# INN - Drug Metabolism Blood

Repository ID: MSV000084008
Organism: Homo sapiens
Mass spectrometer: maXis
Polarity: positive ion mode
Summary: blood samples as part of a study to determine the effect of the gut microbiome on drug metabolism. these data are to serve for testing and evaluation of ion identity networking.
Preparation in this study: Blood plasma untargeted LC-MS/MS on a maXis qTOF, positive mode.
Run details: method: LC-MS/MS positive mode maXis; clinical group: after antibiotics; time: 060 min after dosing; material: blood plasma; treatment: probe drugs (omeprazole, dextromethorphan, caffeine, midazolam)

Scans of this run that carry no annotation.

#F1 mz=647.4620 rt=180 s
{89.070 (96)  129.100 (115)  136.083 (107)  156.082 (99)  173.131 (121)  201.120 (212)  217.082 (113)  228.100 (88)  235.151 (104)  299.137 (93)  310.104 (85)  333.936 (124)  355.020 (96)  488.943 (110)  529.244 (85)  544.268 (88)  556.034 (88)  582.274 (85)  608.087 (121)  614.340 (124)  622.049 (110)  625.338 (85)  632.731 (102)  635.259 (96)  644.009 (1000)  645.021 (305)  645.299 (126)  647.458 (154)}

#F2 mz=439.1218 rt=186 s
{178.118 (96)  185.041 (83)  187.902 (63)  224.870 (80)  232.908 (96)  256.879 (63)  258.927 (99)  269.125 (72)  276.106 (55)  319.995 (74)  339.187 (88)  341.997 (58)  363.054 (55)  396.837 (58)  397.926 (61)  419.068 (72)  421.108 (157)  437.277 (80)  439.122 (1000)}

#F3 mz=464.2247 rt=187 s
{130.063 (148)  135.118 (153)  152.105 (182)  176.892 (139)  178.119 (148)  203.078 (167)  276.236 (139)  285.110 (129)  288.160 (555)  290.180 (144)  297.126 (1000)  298.137 (187)  305.066 (144)  312.965 (134)  319.242 (172)  347.199 (129)  351.027 (177)  376.161 (177)  378.154 (172)  395.047 (153)  407.221 (139)  412.288 (311)  413.291 (148)  423.100 (148)  424.096 (172)  430.261 (134)  430.297 (215)  448.302 (239)}

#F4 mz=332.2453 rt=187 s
{85.026 (254)  97.064 (52)  137.007 (62)  145.054 (46)  154.079 (70)  197.102 (52)  223.122 (46)  233.116 (70)  243.115 (57)  246.054 (55)  250.939 (45)  253.150 (59)  255.157 (54)  273.118 (43)  288.843 (48)  300.142 (52)  314.160 (34)  332.247 (1000)}

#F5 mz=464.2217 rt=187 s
{147.086 (177)  181.099 (141)  209.131 (108)  223.128 (108)  224.125 (114)  238.106 (88)  240.157 (95)  254.135 (98)  268.116 (98)  275.060 (118)  289.163 (186)  292.058 (101)  297.126 (386)  313.126 (111)  315.119 (127)  320.237 (98)  337.275 (209)  371.074 (91)  372.742 (124)  391.039 (91)  408.974 (150)  412.294 (242)  420.702 (124)  430.281 (150)  431.304 (157)  448.134 (114)  462.169 (118)  464.221 (1000)}

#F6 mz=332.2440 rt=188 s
{85.027 (212)  107.090 (72)  119.087 (99)  122.013 (95)  134.015 (65)  145.051 (72)  153.108 (59)  159.068 (106)  191.076 (129)  193.006 (72)  205.084 (93)  223.116 (72)  228.033 (83)  246.044 (61)  255.155 (52)  273.171 (113)  288.050 (65)  289.188 (63)  307.209 (50)  315.156 (54)  332.246 (1000)}

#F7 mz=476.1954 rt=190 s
{112.077 (274)  131.000 (74)  141.073 (68)  145.000 (96)  152.079 (57)  171.050 (66)  197.063 (91)  201.056 (170)  210.013 (74)  215.068 (119)  216.080 (81)  300.159 (1000)  301.171 (62)  303.170 (60)  313.111 (70)  313.164 (64)  313.186 (68)  355.116 (81)  362.861 (96)  365.157 (55)  413.256 (72)  418.187 (70)  425.230 (100)  429.225 (68)  432.993 (60)  434.256 (72)  454.927 (83)  476.190 (340)}

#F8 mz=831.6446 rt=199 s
{121.087 (163)  175.121 (236)  187.145 (505)  187.175 (134)  204.107 (121)  215.141 (204)  217.135 (208)  254.156 (141)  328.234 (176)  343.211 (1000)  343.243 (188)  344.212 (233)  405.171 (153)  427.304 (163)  428.318 (214)  506.285 (208)  614.346 (128)  644.023 (147)  648.086 (176)  691.098 (128)  779.437 (179)  788.585 (137)  788.810 (278)  793.518 (115)  811.927 (156)  820.898 (118)  822.225 (121)  831.653 (115)}

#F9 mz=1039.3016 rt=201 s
{148.062 (127)  187.145 (177)  215.139 (177)  240.096 (155)  246.129 (108)  249.118 (117)  267.152 (120)  272.177 (190)  328.220 (180)  343.212 (1000)  344.215 (272)  358.210 (111)  364.811 (149)  366.148 (120)  376.172 (111)  403.243 (130)  428.300 (133)  504.243 (123)  698.014 (120)  703.869 (130)  769.234 (120)  861.287 (130)  892.367 (133)  1011.424 (161)  1020.011 (174)  1029.062 (180)  1036.512 (152)  1039.296 (351)}

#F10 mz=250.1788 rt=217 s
{223.066 (38)  250.179 (1000)}

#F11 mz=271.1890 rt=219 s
{80.946 (40)  109.099 (41)  135.004 (34)  163.150 (42)  167.147 (47)  201.165 (33)  225.191 (31)  242.792 (44)  246.992 (63)  271.189 (1000)}

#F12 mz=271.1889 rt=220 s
{83.021 (96)  102.092 (120)  122.102 (137)  195.139 (73)  215.176 (85)  240.235 (94)  252.235 (123)  256.265 (205)  271.190 (1000)}

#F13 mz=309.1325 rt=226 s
{231.111 (117)  258.159 (79)  265.112 (101)  268.941 (92)  289.129 (60)  307.195 (76)  309.130 (1000)}

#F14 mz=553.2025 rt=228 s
{117.089 (76)  142.939 (54)  162.918 (58)  167.051 (81)  193.124 (52)  247.170 (74)  315.268 (61)  332.237 (67)  353.178 (72)  357.083 (52)  359.165 (85)  377.172 (468)  377.338 (61)  378.172 (119)  378.310 (61)  379.181 (135)  389.165 (58)  417.857 (79)  435.028 (76)  441.193 (90)  457.882 (90)  465.221 (108)  493.170 (47)  507.190 (63)  507.314 (45)  510.089 (85)  511.349 (56)  553.205 (1000)}

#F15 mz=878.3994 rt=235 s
{214.971 (25)  308.065 (36)  308.128 (1000)  309.129 (125)  310.128 (35)  312.915 (20)  326.141 (130)  337.191 (21)  338.234 (29)  530.862 (23)  592.627 (21)  593.262 (329)  594.263 (114)  625.867 (23)  767.716 (23)  774.589 (22)  797.413 (20)  814.351 (27)}

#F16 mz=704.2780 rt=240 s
{254.141 (112)  259.141 (75)  260.892 (81)  279.159 (97)  286.150 (97)  288.124 (70)  299.140 (378)  300.838 (83)  313.937 (73)  331.109 (73)  407.155 (77)  418.145 (413)  468.261 (81)  508.276 (79)  530.013 (77)  535.031 (90)  587.729 (79)  609.138 (77)  622.850 (73)  630.792 (90)  634.921 (81)  644.015 (1000)  644.726 (83)  645.010 (325)  648.927 (90)  650.506 (73)  653.982 (75)  704.271 (360)}

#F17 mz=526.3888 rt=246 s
{80.944 (79)  98.986 (118)  121.026 (121)  198.861 (128)  210.153 (69)  233.192 (125)  271.120 (79)  274.181 (82)  277.222 (95)  302.138 (59)  308.264 (138)  311.120 (131)  337.119 (89)  342.108 (62)  347.046 (85)  347.284 (128)  349.269 (115)  351.276 (72)  388.175 (75)  459.982 (82)  467.872 (92)  489.142 (108)  504.227 (52)  522.844 (92)  523.331 (98)  524.372 (105)  526.388 (1000)}

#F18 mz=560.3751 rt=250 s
{128.986 (105)  199.997 (97)  210.129 (94)  243.007 (72)  243.124 (146)  264.264 (133)  292.146 (141)  299.253 (108)  326.255 (55)  334.230 (55)  385.271 (88)  395.272 (88)  399.048 (50)  426.472 (55)  427.027 (88)  427.254 (66)  435.256 (61)  454.873 (69)  455.186 (75)  468.288 (91)  473.209 (88)  480.979 (75)  487.203 (83)  498.082 (94)  502.994 (72)  508.866 (52)  516.255 (72)  560.380 (1000)}

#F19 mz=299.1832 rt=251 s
{109.101 (75)  149.943 (96)  161.131 (54)  220.040 (73)  257.135 (62)  263.237 (86)  282.280 (114)  299.187 (1000)}

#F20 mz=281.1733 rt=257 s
{81.067 (36)  136.122 (43)  154.960 (40)  186.226 (52)  207.218 (42)  223.134 (127)  243.150 (73)  256.039 (52)  257.773 (27)  263.167 (48)  265.119 (48)  269.756 (30)  281.172 (1000)}

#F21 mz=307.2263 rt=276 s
{80.946 (112)  95.085 (99)  99.981 (102)  121.014 (131)  137.009 (96)  189.004 (86)  239.120 (118)  245.118 (153)  250.049 (121)  252.824 (64)  260.911 (147)  264.086 (83)  287.209 (214)  291.232 (93)  305.225 (115)  307.228 (1000)}

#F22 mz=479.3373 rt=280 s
{151.121 (122)  216.063 (138)  256.060 (61)  259.128 (102)  273.193 (91)  287.140 (83)  293.210 (64)  306.348 (77)  307.248 (75)  310.315 (215)  315.233 (113)  327.229 (91)  337.268 (64)  338.230 (102)  341.306 (1000)  342.311 (168)  347.139 (86)  397.334 (97)  409.335 (116)  416.194 (77)  418.342 (66)  421.274 (69)  445.818 (110)  464.321 (88)  476.415 (61)  477.305 (113)  477.335 (94)  479.332 (122)}

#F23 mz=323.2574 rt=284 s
{82.026 (76)  97.100 (101)  115.076 (153)  157.130 (153)  177.179 (212)  205.069 (80)  234.900 (132)  271.244 (80)  281.051 (108)  283.258 (146)  292.831 (73)  323.261 (1000)}

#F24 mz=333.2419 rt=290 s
{98.104 (34)  133.104 (46)  137.930 (46)  154.134 (33)  184.003 (43)  192.187 (41)  203.148 (41)  234.939 (48)  262.127 (36)  267.996 (44)  272.873 (24)  287.280 (60)  289.891 (31)  290.896 (24)  313.271 (31)  331.269 (87)  333.243 (1000)}

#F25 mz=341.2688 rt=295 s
{83.024 (80)  143.105 (92)  151.122 (78)  154.088 (52)  157.109 (68)  158.954 (44)  205.021 (102)  279.270 (110)  282.244 (40)  286.228 (34)  297.844 (60)  300.291 (46)  320.095 (80)  321.278 (66)  339.270 (78)  341.269 (1000)}

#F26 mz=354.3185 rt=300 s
{77.007 (87)  89.052 (103)  99.061 (114)  117.068 (119)  127.092 (84)  131.088 (122)  139.147 (141)  200.990 (133)  201.168 (70)  205.195 (68)  211.004 (92)  229.196 (117)  230.138 (133)  231.223 (70)  244.059 (111)  266.101 (84)  279.232 (87)  297.257 (73)  312.811 (65)  313.293 (149)  314.293 (65)  315.296 (95)  326.237 (87)  331.305 (1000)  332.308 (339)  336.276 (89)  349.316 (114)  354.322 (396)}

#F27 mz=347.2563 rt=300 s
{176.956 (93)  180.028 (96)  213.110 (52)  303.030 (102)  344.750 (105)  347.256 (1000)}

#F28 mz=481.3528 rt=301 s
{107.973 (72)  114.103 (81)  125.096 (57)  141.128 (68)  142.943 (66)  149.137 (96)  222.851 (83)  279.233 (138)  281.246 (96)  289.248 (134)  291.233 (64)  321.249 (149)  339.256 (187)  340.252 (117)  343.206 (70)  346.264 (79)  353.245 (85)  376.820 (60)  393.320 (66)  395.234 (72)  411.302 (70)  416.313 (70)  417.361 (83)  438.002 (64)  448.360 (66)  462.205 (72)  479.386 (77)  481.353 (1000)}

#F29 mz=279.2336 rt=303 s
{81.069 (554)  95.085 (197)  97.099 (67)  99.078 (61)  109.101 (421)  110.103 (103)  119.083 (86)  123.117 (312)  124.123 (155)  125.138 (61)  127.078 (100)  133.103 (75)  137.100 (65)  137.136 (333)  138.139 (113)  161.134 (172)  165.129 (65)  165.164 (73)  167.137 (73)  179.145 (98)  188.151 (67)  191.144 (144)  195.138 (63)  197.158 (63)  209.154 (69)  223.169 (111)  261.217 (146)  279.236 (1000)}

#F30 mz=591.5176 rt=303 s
{135.089 (99)  163.153 (85)  184.890 (155)  199.142 (102)  243.212 (135)  261.256 (161)  308.972 (91)  317.181 (307)  317.246 (88)  319.202 (111)  335.168 (82)  410.295 (85)  464.113 (94)  475.423 (91)  548.277 (88)  559.429 (96)  561.202 (99)  571.323 (99)  571.504 (94)  573.503 (474)  573.561 (85)  574.507 (193)  583.321 (129)  588.555 (605)  589.387 (149)  589.412 (149)  589.453 (178)  591.521 (1000)}

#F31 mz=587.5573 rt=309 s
{82.946 (67)  125.095 (55)  175.146 (57)  257.263 (57)  260.067 (55)  276.899 (46)  280.957 (51)  309.164 (55)  318.210 (48)  327.130 (57)  335.204 (69)  344.941 (69)  417.307 (86)  446.232 (74)  473.271 (69)  518.500 (45)  534.594 (51)  540.304 (50)  550.326 (43)  551.326 (53)  552.267 (57)  553.420 (79)  567.251 (60)  567.505 (58)  573.403 (50)  574.374 (46)  585.411 (63)  587.549 (1000)}

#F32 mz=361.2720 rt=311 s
{132.988 (787)  135.118 (723)  158.966 (872)  162.137 (766)  165.166 (553)  172.048 (638)  175.082 (1000)  184.890 (553)  227.088 (809)  287.238 (341)  318.992 (894)  359.093 (362)}

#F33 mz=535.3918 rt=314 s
{145.104 (107)  152.044 (99)  167.074 (107)  179.083 (110)  191.144 (90)  201.132 (99)  219.141 (141)  219.208 (93)  279.234 (225)  294.241 (242)  298.229 (110)  319.233 (104)  330.099 (110)  337.240 (146)  339.250 (738)  340.252 (169)  345.273 (90)  349.190 (90)  355.256 (93)  363.292 (101)  377.257 (101)  467.795 (115)  501.391 (96)  519.400 (96)  532.382 (118)  533.319 (115)  533.378 (442)  535.395 (1000)}

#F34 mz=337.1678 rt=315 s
{142.997 (109)  152.999 (120)  153.018 (84)  155.020 (76)  165.021 (137)  170.996 (111)  174.991 (126)  178.026 (82)  179.016 (97)  181.080 (80)  185.012 (181)  189.010 (147)  193.052 (160)  203.022 (172)  213.038 (132)  223.062 (82)  225.051 (139)  225.081 (101)  230.956 (80)  238.038 (80)  239.058 (216)  252.009 (84)  253.048 (111)  253.072 (120)  255.047 (80)  279.090 (103)  297.079 (78)  337.169 (1000)}

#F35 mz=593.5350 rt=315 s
{99.079 (60)  105.068 (71)  117.039 (65)  118.037 (58)  168.063 (63)  186.010 (57)  213.165 (54)  215.127 (87)  243.212 (50)  245.227 (131)  263.240 (103)  274.102 (52)  286.266 (52)  323.242 (82)  325.208 (69)  337.171 (52)  374.223 (84)  408.342 (79)  533.955 (62)  572.447 (62)  575.519 (472)  576.522 (361)  577.532 (60)  578.364 (54)  590.423 (77)  591.388 (87)  591.434 (136)  593.535 (1000)}

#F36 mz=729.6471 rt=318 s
{235.206 (67)  287.095 (56)  341.213 (59)  343.771 (78)  371.254 (61)  375.288 (75)  376.318 (1000)  377.327 (382)  385.760 (114)  415.058 (78)  423.162 (120)  448.225 (70)  472.852 (75)  513.357 (61)  533.282 (61)  541.383 (92)  559.400 (56)  561.399 (78)  607.421 (125)  609.283 (89)  613.255 (67)  619.369 (61)  655.284 (56)  668.277 (78)  687.275 (56)  696.368 (95)  697.985 (86)  726.411 (70)}

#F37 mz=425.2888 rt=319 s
{82.068 (52)  91.051 (48)  97.029 (81)  127.076 (67)  147.117 (60)  165.127 (77)  173.133 (54)  199.072 (63)  239.198 (61)  270.167 (63)  280.069 (65)  315.122 (69)  317.130 (52)  327.236 (44)  362.687 (56)  363.311 (71)  365.194 (61)  367.268 (60)  381.329 (58)  384.215 (60)  387.192 (63)  387.253 (58)  387.323 (81)  403.180 (79)  405.327 (85)  423.099 (61)  423.359 (46)  425.289 (1000)}

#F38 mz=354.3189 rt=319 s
{75.025 (70)  77.001 (94)  85.100 (76)  95.015 (78)  97.096 (80)  113.085 (92)  117.076 (104)  129.075 (78)  141.108 (122)  143.091 (80)  147.085 (236)  153.156 (74)  169.126 (92)  198.177 (74)  208.182 (90)  228.203 (74)  295.160 (72)  296.298 (76)  313.295 (481)  314.296 (156)  319.295 (98)  329.274 (74)  331.213 (74)  331.305 (1000)  332.304 (188)  335.307 (132)  349.315 (138)  354.317 (385)}

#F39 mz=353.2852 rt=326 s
{95.015 (115)  97.047 (195)  97.099 (144)  99.065 (300)  101.039 (101)  125.132 (155)  125.986 (108)  127.005 (152)  131.094 (152)  141.118 (105)  145.101 (112)  157.095 (112)  167.135 (134)  173.134 (134)  177.007 (159)  205.166 (105)  243.101 (141)  265.145 (105)  311.280 (184)  313.178 (155)  313.293 (310)  327.854 (108)  331.259 (119)  331.303 (1000)  334.052 (191)  336.247 (173)  351.172 (108)  351.251 (115)}

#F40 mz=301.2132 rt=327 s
{123.107 (82)  149.124 (130)  163.149 (68)  215.065 (74)  218.871 (82)  223.236 (88)  234.900 (82)  240.241 (96)  244.878 (59)  246.233 (142)  256.257 (45)  257.253 (79)  258.250 (374)  275.257 (113)  276.263 (136)  299.109 (105)  299.184 (76)  301.215 (1000)}

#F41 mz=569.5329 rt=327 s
{81.069 (17)  95.076 (17)  117.078 (19)  157.084 (19)  207.161 (17)  237.159 (20)  267.124 (19)  300.311 (27)  310.311 (19)  313.288 (29)  317.252 (43)  319.268 (20)  327.340 (19)  328.340 (22)  393.380 (18)  408.322 (26)  419.347 (20)  531.298 (19)  532.306 (20)  549.437 (18)  551.517 (34)  566.347 (20)  566.437 (60)  566.569 (47)  567.178 (17)  567.393 (30)  567.579 (23)  569.533 (1000)}

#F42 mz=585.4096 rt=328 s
{181.088 (45)  185.004 (51)  185.123 (54)  209.082 (48)  217.194 (98)  239.097 (60)  299.142 (51)  349.151 (51)  361.234 (1000)  362.235 (171)  363.241 (54)  379.185 (48)  393.967 (56)  415.315 (83)  417.771 (44)  451.360 (48)  458.013 (50)  465.772 (45)  483.111 (47)  515.322 (53)  524.345 (45)  546.447 (50)  582.417 (63)  582.522 (50)  583.265 (66)  583.386 (195)  583.909 (59)  585.416 (372)}

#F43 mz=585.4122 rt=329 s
{297.130 (23)  299.137 (46)  361.234 (1000)  362.237 (145)  363.235 (26)  547.436 (21)  565.387 (41)  583.252 (54)  583.347 (21)  583.402 (74)  585.412 (916)}

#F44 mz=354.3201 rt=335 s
{75.025 (91)  76.997 (96)  85.100 (96)  87.023 (82)  95.019 (120)  111.061 (79)  117.074 (254)  121.070 (137)  141.112 (111)  147.086 (88)  153.127 (108)  209.190 (102)  245.227 (172)  254.142 (85)  272.245 (94)  280.878 (82)  295.289 (161)  297.284 (108)  299.267 (79)  308.056 (91)  313.294 (374)  314.290 (132)  331.307 (1000)  332.308 (266)  335.329 (82)  349.319 (333)  350.330 (208)  354.321 (559)}

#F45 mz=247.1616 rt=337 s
{80.946 (54)  107.060 (47)  124.064 (79)  124.087 (1000)  135.126 (47)  163.149 (59)  163.964 (76)  183.992 (94)  189.115 (175)  194.134 (67)  206.106 (116)  206.138 (74)  237.050 (69)  247.165 (431)}

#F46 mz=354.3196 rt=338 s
{75.027 (71)  80.949 (111)  83.082 (88)  93.034 (67)  103.057 (76)  111.061 (127)  111.115 (71)  113.076 (230)  114.080 (65)  116.960 (74)  129.072 (99)  131.087 (152)  147.087 (159)  199.194 (69)  253.298 (69)  295.272 (207)  296.275 (62)  313.293 (489)  314.289 (65)  328.057 (60)  330.716 (65)  331.244 (53)  331.301 (1000)  332.312 (325)  349.317 (164)  350.322 (71)  352.354 (53)  354.322 (258)}

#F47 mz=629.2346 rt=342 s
{181.012 (94)  203.026 (91)  242.030 (82)  255.131 (109)  299.114 (88)  300.266 (79)  307.222 (166)  331.108 (716)  331.361 (112)  332.110 (233)  343.101 (634)  344.105 (263)  345.118 (109)  399.257 (82)  441.172 (79)  445.788 (76)  463.328 (76)  488.381 (121)  491.374 (94)  505.473 (97)  535.323 (208)  545.665 (103)  578.397 (118)  584.187 (76)  591.405 (127)  609.557 (76)  627.437 (88)  629.239 (1000)}

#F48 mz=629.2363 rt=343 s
{172.018 (90)  197.121 (78)  239.098 (90)  240.089 (70)  242.843 (85)  255.061 (98)  261.940 (80)  284.113 (111)  287.097 (85)  287.155 (85)  331.102 (1000)  336.149 (96)  343.103 (380)  343.920 (83)  355.062 (124)  373.113 (80)  413.333 (85)  466.296 (72)  511.098 (72)  581.879 (80)  583.337 (72)  591.402 (183)  626.394 (93)  627.303 (88)  627.378 (78)  627.416 (96)  627.501 (78)  629.234 (377)}

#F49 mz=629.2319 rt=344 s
{167.149 (118)  207.034 (272)  209.015 (132)  223.064 (624)  224.067 (157)  225.048 (173)  267.002 (302)  281.056 (140)  286.005 (203)  297.085 (341)  298.083 (124)  299.065 (135)  300.063 (148)  331.102 (1000)  332.107 (300)  343.102 (525)  355.023 (129)  355.071 (681)  357.068 (286)  371.106 (711)  372.111 (426)  373.101 (212)  374.100 (151)  429.093 (184)  445.132 (261)  447.112 (173)  593.405 (121)  629.233 (577)}

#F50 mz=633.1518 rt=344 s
{179.068 (19)  223.071 (27)  224.065 (29)  225.065 (28)  226.064 (35)  248.007 (23)  268.000 (27)  283.045 (24)  299.070 (33)  299.119 (20)  306.286 (19)  331.102 (65)  333.115 (49)  341.014 (24)  344.114 (23)  355.073 (23)  356.085 (19)  357.070 (49)  371.104 (64)  373.113 (50)  393.340 (23)  405.000 (27)  431.095 (38)  447.114 (37)  630.237 (42)  630.491 (23)  631.429 (38)  633.147 (1000)}

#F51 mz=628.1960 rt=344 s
{153.007 (80)  199.033 (130)  216.819 (84)  223.067 (430)  224.067 (134)  281.050 (189)  285.013 (86)  297.085 (132)  298.082 (119)  299.065 (241)  301.058 (76)  331.103 (519)  332.109 (128)  342.777 (80)  343.106 (356)  355.071 (671)  356.076 (370)  357.065 (97)  359.035 (130)  371.100 (1000)  372.106 (249)  373.184 (84)  429.097 (89)  430.091 (103)  445.111 (121)  564.389 (78)  593.381 (93)  625.045 (78)}
